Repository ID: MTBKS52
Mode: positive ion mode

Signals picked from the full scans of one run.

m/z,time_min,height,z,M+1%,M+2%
605.583,17.10,3.4e1,-,-,-
589.561,17.10,2.9e1,-,-,-
601.557,17.10,2.9e1,-,-,-
704.706,17.10,2.5e1,-,-,-
640.590,17.10,2.1e1,-,-,-
613.535,17.10,1.9e1,-,-,-
748.539,17.10,1.8e1,-,-,-
616.600,17.11,3.7e1,-,-,-
537.527,17.11,2.9e1,-,-,-
226.960,17.11,2.8e1,-,-,-
631.604,17.11,2.8e1,-,-,-
567.573,17.12,4.2e1,-,-,-
647.635,17.12,3.4e1,-,-,-
680.498,17.12,3.2e1,-,-,-
217.116,17.12,3.1e1,-,-,-
586.556,17.12,2.5e1,-,-,-
102.094,17.12,2.0e1,-,-,-
521.473,17.12,1.7e1,-,-,-
619.446,17.12,1.6e1,-,-,-
750.762,17.12,1.3e1,-,-,-
670.639,17.12,2.7e1,-,-,-
523.511,17.12,2.1e1,-,-,-
492.459,17.12,1.6e1,-,-,-
717.680,17.12,1.3e1,-,-,-
469.464,17.12,1.1e1,-,-,-
686.659,17.13,3.2e1,-,-,-
661.637,17.13,2.9e1,-,-,-
570.501,17.13,2.3e1,-,-,-
625.569,17.13,2.1e1,-,-,-
527.528,17.13,2.0e1,-,-,-
146.987,17.14,4.2e1,-,-,-
540.551,17.14,3.8e1,-,-,-
517.443,17.14,1.3e1,-,-,-
513.529,17.14,1.1e1,-,-,-
536.532,17.15,4.1e1,-,-,-
563.540,17.15,3.9e1,-,-,-
522.515,17.15,3.9e1,-,-,-
494.462,17.15,1.4e1,-,-,-
760.777,17.15,1.0e1,-,-,-
697.716,17.15,8.9e0,-,-,-
674.662,17.16,4.1e1,-,-,-
635.647,17.16,3.4e1,-,-,-
653.702,17.16,2.6e1,-,-,-
575.423,17.16,2.3e1,-,-,-
498.515,17.16,1.8e1,-,-,-
707.704,17.16,1.7e1,-,-,-
693.739,17.16,1.5e1,-,-,-
715.688,17.16,1.4e1,-,-,-
301.155,17.16,1.4e1,-,-,-
724.704,17.16,1.3e1,-,-,-
678.674,17.17,4.0e1,-,-,-
599.544,17.17,2.8e1,-,-,-
700.695,17.17,2.2e1,-,-,-
493.460,17.17,1.9e1,-,-,-
149.027,17.17,1.1e1,-,-,-
644.626,17.17,4.1e1,-,-,-
597.628,17.17,3.2e1,-,-,-
685.230,17.17,2.3e1,-,-,-
514.541,17.17,2.0e1,-,-,-
484.492,17.17,1.9e1,-,-,-
530.481,17.17,1.5e1,-,-,-
683.630,17.17,1.3e1,-,-,-
385.306,17.17,1.2e1,-,-,-
579.568,17.18,4.2e1,-,-,-
526.535,17.18,4.1e1,-,-,-
572.516,17.18,3.2e1,-,-,-
653.636,17.18,3.1e1,-,-,-
226.956,17.18,2.5e1,-,-,-
129.992,17.18,2.1e1,-,-,-
542.576,17.18,1.6e1,-,-,-
742.750,17.18,1.6e1,-,-,-
472.494,17.18,9.1e0,-,-,-
553.554,17.19,4.1e1,-,-,-
692.708,17.19,3.7e1,-,-,-
413.286,17.19,3.2e1,-,-,-
528.561,17.19,1.9e1,-,-,-
711.680,17.19,1.4e1,-,-,-
250.187,17.19,1.2e1,-,-,-
704.701,17.20,3.4e1,-,-,-
570.606,17.20,3.3e1,-,-,-
400.324,17.20,1.1e1,-,-,-
112.116,17.20,1.1e1,-,-,-
136.030,17.20,1.0e1,-,-,-
699.222,17.20,8.7e0,-,-,-
453.416,17.20,7.1e0,-,-,-
793.775,17.20,6.1e0,-,-,-
628.585,17.21,3.8e1,-,-,-
591.568,17.21,3.7e1,-,-,-
518.468,17.21,2.2e1,-,-,-
494.479,17.21,2.2e1,-,-,-
547.497,17.21,2.1e1,-,-,-
557.486,17.21,2.0e1,-,-,-
444.338,17.21,1.3e1,-,-,-
466.442,17.21,1.2e1,-,-,-
645.620,17.22,2.6e1,-,-,-
675.679,17.22,2.2e1,-,-,-
573.513,17.22,2.2e1,-,-,-
689.674,17.22,2.0e1,-,-,-
511.486,17.22,1.9e1,-,-,-
696.654,17.22,1.7e1,-,-,-
